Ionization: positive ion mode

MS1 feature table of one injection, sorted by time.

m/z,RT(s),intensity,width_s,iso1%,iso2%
153.983,585,1.1e1,4,-,-
139.988,586,4.2e1,9,-,-
433.246,586,9.1e0,5,-,-
100.510,587,3.1e1,31,-,-
110.522,587,9.1e0,4,-,-
100.013,587,6.8e0,6,-,-
172.977,588,7.1e0,7,-,-
167.986,588,8.1e0,3,-,-
139.038,588,6.1e0,10,-,-
112.017,589,8.0e1,42,-,-
275.205,589,3.8e1,3,-,-
138.979,589,4.1e0,4,-,-
128.958,589,6.3e1,6,-,-
169.986,589,2.6e1,7,-,-
141.965,590,7.3e1,4,-,-
178.994,590,3.0e0,5,-,-
159.970,591,1.4e1,7,-,-
115.971,592,2.9e1,10,-,-
160.989,592,3.4e0,3,-,-
110.020,592,4.4e1,28,-,-
184.985,593,3.0e1,4,-,-
102.089,593,9.1e0,4,-,-
128.952,593,5.8e1,8,-,-
165.993,594,1.2e1,6,-,-
167.003,594,5.1e0,5,-,-
144.986,595,6.1e0,6,-,-
944.472,595,4.1e0,5,-,-
111.983,595,2.7e1,12,-,-
112.516,596,1.2e1,7,-,-
417.248,596,8.7e0,4,-,-
638.420,596,6.1e0,4,-,-
171.163,596,5.1e0,7,-,-
139.987,596,3.1e1,5,-,-
130.971,597,5.9e1,21,-,-
145.927,597,1.1e1,4,-,-
142.986,598,1.4e1,3,-,-
154.997,600,2.3e1,6,-,-
124.961,600,4.1e0,5,-,-
110.519,600,5.8e0,6,-,-
362.253,601,8.7e0,3,-,-
187.970,601,8.3e0,6,-,-
313.271,601,7.1e0,4,-,-
127.976,601,4.1e0,7,-,-
112.521,602,1.5e1,4,-,-
139.992,603,4.0e1,13,-,-
114.974,603,1.0e1,4,-,-
100.012,604,7.1e0,4,-,-
141.969,604,8.2e1,12,-,-
186.966,604,5.3e1,7,-,-
387.209,604,7.0e0,8,-,-
154.994,605,2.8e1,4,-,-
117.961,605,1.7e1,5,-,-
113.015,605,1.5e1,5,-,-
112.516,605,1.4e1,5,-,-
160.977,605,4.4e0,4,-,-
155.974,605,4.1e0,5,-,-
317.214,606,2.4e1,3,-,-
171.992,606,1.3e1,5,-,-
111.523,606,2.4e1,15,-,-
102.036,606,6.1e0,4,-,-
113.965,607,7.7e1,9,-,-
176.975,607,7.2e0,3,-,-
141.964,608,6.4e1,6,-,-
113.967,608,6.6e1,25,-,-
129.044,608,5.1e0,3,-,-
110.020,609,3.7e1,12,-,-
100.512,609,3.0e1,4,-,-
241.893,609,2.7e1,4,-,-
113.025,609,1.1e1,5,-,-
163.999,609,6.4e0,4,-,-
109.107,609,6.1e0,3,-,-
101.070,609,5.2e0,5,-,-
137.987,610,8.1e0,5,-,-
110.523,610,6.1e0,5,-,-
112.017,610,8.1e1,12,-,-
111.518,610,2.3e1,4,-,-
112.957,610,1.5e1,3,-,-
100.018,610,9.1e0,6,-,-
128.956,611,7.4e1,12,-,-
114.072,611,9.1e0,7,-,-
126.970,611,1.1e1,12,-,-
418.237,611,6.1e0,5,-,-
111.983,613,3.2e1,6,-,-
121.112,613,1.7e1,3,-,-
107.081,613,6.1e0,4,-,-
346.302,614,1.0e2,13,-,-
100.509,614,2.6e1,9,-,-
131.980,614,4.1e0,5,-,-
114.973,614,1.3e1,6,-,-
407.182,614,1.1e1,3,-,-
498.324,615,1.0e2,4,-,-
571.249,615,6.1e1,8,-,-
728.269,615,3.0e1,4,-,-
293.224,615,1.4e1,6,-,-
109.100,615,1.1e1,3,-,-
111.522,615,2.8e1,5,-,-
781.299,615,2.0e1,4,-,-
572.235,615,1.8e1,4,-,-
241.900,615,1.5e1,4,-,-
1336.746,615,4.8e0,5,-,-
171.997,616,1.2e1,4,-,-
704.853,616,6.1e1,5,-,-
139.986,616,2.9e1,3,-,-
115.969,616,2.3e1,3,-,-
407.190,616,1.4e1,5,-,-
169.973,618,1.3e1,4,-,-
139.020,618,6.1e0,6,-,-
460.272,618,1.6e1,3,-,-
112.515,619,1.5e1,5,-,-
696.818,619,7.1e0,3,-,-
381.265,619,8.7e1,6,-,-
141.965,620,6.3e1,6,-,-
704.843,620,5.5e1,6,-,-
110.020,620,4.2e1,4,-,-
368.157,621,8.0e1,10,-,-
341.281,621,1.8e1,4,-,-
1407.643,621,1.4e1,5,-,-
165.992,621,1.2e1,4,-,-
261.228,621,1.0e2,4,-,-
779.316,621,1.8e1,4,-,-
284.633,621,9.1e0,3,-,-
143.965,622,2.0e1,5,-,-
149.139,622,1.3e1,4,-,-
767.392,622,5.1e0,5,-,-
390.332,622,5.5e1,4,-,-
701.870,622,1.5e1,5,-,-
121.097,622,8.1e0,4,-,-
336.265,623,3.5e1,7,-,-
243.221,623,3.5e1,5,-,-
113.015,623,1.6e1,6,-,-
1044.048,623,9.1e0,4,-,-
370.164,623,8.1e0,7,-,-
337.247,623,7.4e1,4,-,-
367.648,624,4.5e1,4,-,-
140.999,624,2.1e1,6,-,-
535.253,624,5.1e0,3,-,-
732.311,624,5.2e1,3,-,-
286.636,624,1.5e1,4,-,-
412.204,624,1.1e1,4,-,-
156.963,624,7.1e0,4,-,-
1152.624,625,1.3e1,5,-,-
163.995,625,9.1e0,5,-,-
540.308,625,5.2e1,3,-,-
733.309,625,4.2e1,5,-,-
153.126,625,8.1e0,4,-,-
677.395,626,6.4e1,3,-,-
706.340,626,4.2e1,4,-,-
732.274,626,3.3e1,4,-,-
661.372,626,2.9e1,5,-,-
112.962,626,1.6e1,6,-,-
240.096,626,9.1e0,4,-,-
158.970,627,1.0e2,4,-,-
128.957,627,5.0e1,16,-,-
130.969,627,4.1e1,5,-,-
243.216,627,3.0e1,2,-,-
241.882,627,2.2e1,4,-,-
779.298,627,1.2e1,4,-,-
333.143,627,6.8e0,3,-,-
158.967,629,1.0e2,13,-,-
111.524,629,2.9e1,5,-,-
184.996,629,2.5e1,4,-,-
112.956,629,1.4e1,3,-,-
113.022,629,1.2e1,4,-,-
141.966,630,7.1e1,4,-,-
492.282,630,4.5e1,18,-,-
151.097,630,5.1e0,3,-,-
677.388,631,4.8e1,4,-,-
110.025,631,3.5e1,4,-,-
412.217,631,1.1e1,2,-,-
705.334,631,8.8e1,10,-,-
415.222,631,1.7e1,6,-,-
142.998,631,1.0e1,5,-,-
109.106,631,9.4e0,5,-,-
696.933,631,8.1e0,4,-,-
696.413,632,7.6e1,7,-,-
115.969,632,2.9e1,8,-,-
735.279,632,2.1e1,4,-,-
678.369,632,1.6e1,3,-,-
346.310,632,9.1e0,5,-,-
143.963,632,2.1e1,3,-,-
279.224,633,1.2e1,3,-,-
213.156,633,2.7e1,6,-,-
571.251,633,2.5e1,7,-,-
813.205,634,1.5e1,3,-,-
394.093,634,5.1e0,4,-,-
568.249,634,2.4e1,2,-,-
140.987,634,1.3e1,2,-,-
256.303,634,8.1e0,6,-,-
368.652,635,1.6e1,3,-,-
113.015,635,1.4e1,6,-,-
139.990,635,3.1e1,5,-,-
570.252,635,9.4e0,5,-,-
287.621,636,1.2e1,5,-,-
286.134,637,2.2e1,3,-,-
169.981,637,1.8e1,7,-,-
139.995,637,3.8e1,4,-,-
568.234,637,1.7e1,5,-,-
112.954,638,1.3e1,3,-,-
367.155,638,7.9e1,4,-,-
182.986,638,2.5e1,3,-,-
497.306,639,4.5e1,3,-,-
130.968,639,3.4e1,3,-,-
112.517,639,1.6e1,4,-,-
412.209,639,9.1e0,5,-,-
144.990,639,9.0e0,4,-,-
540.311,640,3.5e1,4,-,-
367.650,640,2.3e1,6,-,-
113.018,640,1.9e1,13,-,-
110.020,641,3.5e1,9,-,-
115.965,641,3.1e1,5,-,-
143.966,641,2.9e1,8,-,-
287.144,641,9.1e0,5,-,-
130.973,642,4.9e1,4,-,-
368.669,642,1.3e1,6,-,-
367.150,643,7.0e1,6,-,-
515.329,643,5.7e1,3,-,-
366.152,643,2.6e1,3,-,-
165.998,643,9.1e0,5,-,-
182.979,643,2.0e1,3,-,-
258.896,643,1.2e1,3,-,-
110.518,644,6.6e0,6,-,-
128.955,644,4.7e1,20,-,-
115.971,644,2.7e1,3,-,-
155.004,644,2.0e1,4,-,-
155.978,644,1.1e1,3,-,-
241.887,645,3.1e1,4,-,-
595.303,645,4.4e1,4,-,-
112.519,645,1.4e1,4,-,-
137.980,646,8.1e0,3,-,-
117.960,647,1.3e1,6,-,-
179.001,647,3.0e0,4,-,-
139.032,647,5.1e0,5,-,-
1017.549,648,7.1e0,5,-,-
574.189,648,4.1e0,5,-,-
130.968,648,4.6e1,6,-,-
140.995,649,2.7e1,6,-,-
143.958,649,2.2e1,4,-,-
141.966,650,7.0e1,17,-,-
1046.541,650,2.8e1,5,-,-
115.968,650,2.8e1,9,-,-
129.042,650,7.1e0,7,-,-
139.992,651,4.4e1,11,-,-
110.018,651,3.9e1,4,-,-
114.967,651,9.1e0,3,-,-
595.303,652,3.2e1,5,-,-
117.965,652,1.7e1,6,-,-
100.018,652,7.1e0,8,-,-
113.967,652,7.1e1,29,-,-
147.958,652,3.4e0,5,-,-
139.026,653,9.1e0,4,-,-
127.968,653,6.1e0,7,-,-
100.961,653,3.0e0,4,-,-
130.972,653,4.1e1,4,-,-
259.201,653,5.1e0,5,-,-
279.216,654,1.3e1,4,-,-
102.090,654,9.1e0,6,-,-
1016.580,654,1.8e1,6,-,-
101.074,654,1.3e1,3,-,-
335.118,654,6.1e0,5,-,-
184.991,656,3.7e1,4,-,-
111.524,656,3.0e1,5,-,-
337.188,657,6.0e1,6,-,-
346.236,657,2.0e1,3,-,-
315.197,658,2.1e1,4,-,-
278.229,658,9.2e1,6,-,-
330.136,658,1.5e1,5,-,-
153.991,658,1.4e1,3,-,-
110.020,659,4.5e1,7,-,-
139.004,659,1.1e1,4,-,-
452.254,659,5.1e0,5,-,-
114.069,659,1.0e1,6,-,-
100.010,659,8.8e0,5,-,-
332.131,660,8.1e0,4,-,-
101.514,661,5.1e0,7,-,-
112.018,661,9.1e1,48,-,-
130.973,662,3.9e1,8,-,-
144.979,662,9.1e0,5,-,-
110.015,662,3.0e1,2,-,-
241.891,662,2.3e1,5,-,-
661.360,662,1.1e1,4,-,-
100.960,662,6.1e0,5,-,-
113.017,663,1.9e1,10,-,-
199.995,663,8.1e0,8,-,-
158.965,664,1.1e2,22,-,-
578.275,664,1.7e1,5,-,-
223.995,664,8.1e0,4,-,-
102.093,664,4.1e0,6,-,-
108.962,665,4.1e0,4,-,-
101.511,666,6.1e0,5,-,-
102.503,667,3.9e0,4,-,-
158.969,667,9.9e1,5,-,-
141.969,667,7.6e1,4,-,-
110.019,667,4.6e1,57,-,-
1018.609,667,5.1e0,5,-,-
369.152,667,4.1e0,4,-,-
139.990,669,5.1e1,15,-,-
130.968,669,3.4e1,3,-,-
114.082,669,1.1e1,4,-,-
534.212,670,1.0e1,4,-,-
130.971,670,4.7e1,12,-,-
701.374,671,2.6e1,4,-,-
101.072,671,2.1e1,5,-,-
574.273,671,1.0e1,4,-,-
412.225,671,2.9e1,4,-,-
621.264,671,6.6e0,4,-,-
113.968,672,6.5e1,22,-,-
452.245,672,5.8e1,4,-,-
172.962,672,5.1e0,5,-,-
141.964,672,4.9e1,3,-,-
128.957,672,4.8e1,5,-,-
169.979,672,1.3e1,5,-,-
145.978,672,7.8e0,4,-,-
482.319,672,7.1e0,4,-,-
523.400,673,3.4e1,4,-,-
115.970,673,2.6e1,7,-,-
138.981,673,9.1e0,4,-,-
125.969,673,8.1e0,6,-,-
337.275,674,7.9e1,4,-,-
182.987,674,2.3e1,5,-,-
165.995,674,1.3e1,5,-,-
289.136,674,9.9e0,7,-,-
112.958,675,1.3e1,3,-,-
101.508,675,6.1e0,2,-,-
558.175,675,3.3e1,5,-,-
528.239,675,3.1e1,4,-,-
287.635,675,1.8e1,5,-,-
982.528,675,1.4e1,4,-,-
546.781,675,1.2e1,4,-,-
335.260,676,7.6e1,4,-,-
487.249,676,5.8e1,8,-,-
263.247,676,1.7e1,4,-,-
124.963,676,6.3e0,4,-,-
288.638,676,2.2e1,4,-,-
497.318,677,1.1e2,16,-,-
527.248,677,9.5e1,11,-,-
1051.613,677,2.4e1,6,-,-
563.176,677,1.2e1,7,-,-
576.231,677,8.1e0,3,-,-
354.274,677,6.3e1,6,-,-
126.970,677,8.6e0,5,-,-
261.231,678,6.8e1,11,-,-
139.996,678,4.8e1,6,-,-
500.280,678,3.0e1,4,-,-
128.955,679,4.8e1,6,-,-
538.300,679,1.0e2,5,-,-
417.243,679,6.1e0,5,-,-
696.415,680,1.7e1,9,-,-
141.967,681,7.0e1,7,-,-
240.104,681,2.2e1,4,-,-
169.981,681,1.4e1,5,-,-
156.995,681,1.4e1,4,-,-
309.218,681,1.0e1,4,-,-
113.964,681,5.1e1,17,-,-
243.214,681,1.4e1,4,-,-
128.949,682,2.6e1,5,-,-
524.273,682,1.3e1,4,-,-
184.082,682,1.1e1,4,-,-
139.991,682,4.4e1,3,-,-
114.968,684,8.1e0,7,-,-
128.955,684,4.4e1,6,-,-
634.176,684,2.4e1,3,-,-
113.016,684,1.9e1,10,-,-
100.013,684,1.0e1,3,-,-
117.963,684,8.1e0,4,-,-
582.252,685,1.2e1,3,-,-
635.214,685,1.0e2,4,-,-
334.253,685,5.8e1,4,-,-
452.249,686,5.0e1,6,-,-
140.989,686,1.8e1,3,-,-
576.256,686,1.6e1,4,-,-
1026.502,686,6.1e0,4,-,-
633.206,687,9.0e1,9,-,-
158.967,687,7.5e1,10,-,-
480.301,687,5.0e1,5,-,-
637.222,687,4.8e1,3,-,-
186.972,687,4.2e1,6,-,-
169.987,687,1.5e1,7,-,-
112.019,688,9.4e1,3,-,-
153.980,688,8.1e0,3,-,-
601.269,688,7.8e1,7,-,-
145.956,688,1.5e1,7,-,-
169.982,688,1.3e1,4,-,-
125.964,688,7.1e0,4,-,-
178.992,688,6.2e0,4,-,-
561.288,689,6.1e1,10,-,-
184.994,689,4.9e1,4,-,-
1115.567,689,5.1e0,4,-,-
632.214,690,6.5e1,5,-,-
569.240,690,4.4e1,7,-,-
701.387,690,3.1e1,4,-,-
460.290,690,2.9e1,8,-,-
630.228,690,8.6e0,5,-,-
568.248,690,5.4e1,5,-,-
602.268,690,3.0e1,5,-,-
286.127,690,2.4e1,5,-,-
287.639,690,2.0e1,4,-,-
287.124,690,2.0e1,5,-,-
141.969,691,6.6e1,13,-,-
186.967,691,4.3e1,4,-,-
182.979,691,4.2e1,6,-,-
